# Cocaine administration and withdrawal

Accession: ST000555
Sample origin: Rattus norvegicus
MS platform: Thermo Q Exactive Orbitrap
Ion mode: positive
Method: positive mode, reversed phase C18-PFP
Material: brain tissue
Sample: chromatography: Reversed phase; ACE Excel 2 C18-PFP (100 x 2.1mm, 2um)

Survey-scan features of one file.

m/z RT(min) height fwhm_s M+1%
923.9 4.13 3.0e4 1 86
694.6 4.13 2.9e4 3 -
981.2 4.14 1.3e5 2 -
881.1 4.14 1.1e5 3 -
894.3 4.14 8.4e4 3 -
916.4 4.14 7.5e4 4 80
956.0 4.14 7.5e4 3 51
907.8 4.14 7.4e4 7 -
996.2 4.14 5.9e4 4 97
913.3 4.14 5.8e4 3 -
745.4 4.14 5.6e4 3 -
993.8 4.14 4.7e4 2 -
834.3 4.14 3.5e4 4 -
820.3 4.14 3.3e4 2 -
944.6 4.14 3.2e4 3 -
833.3 4.14 3.1e4 2 -
451.4 4.14 3.1e4 4 -
920.8 4.14 3.0e4 3 -
665.6 4.15 9.4e4 2 32
895.1 4.15 9.3e4 2 -
881.4 4.15 8.9e4 4 -
910.2 4.15 7.1e4 4 -
929.5 4.15 6.9e4 3 64
843.1 4.15 6.6e4 2 49
845.4 4.15 6.1e4 3 -
995.2 4.15 5.9e4 3 -
891.5 4.15 5.7e4 3 -
835.3 4.15 5.3e4 5 -
796.0 4.15 4.1e4 6 -
445.1 4.15 3.4e4 4 -
438.1 4.15 3.1e4 2 -
899.3 4.15 3.0e4 6 90
426.4 4.16 1.3e5 3 27
829.7 4.16 5.5e4 3 71
845.0 4.16 4.5e4 3 -
346.2 4.16 4.3e4 3 -
432.6 4.16 3.7e4 3 -
657.0 4.16 3.7e4 2 -
444.3 4.16 3.2e4 6 -
911.6 4.16 3.0e4 4 -
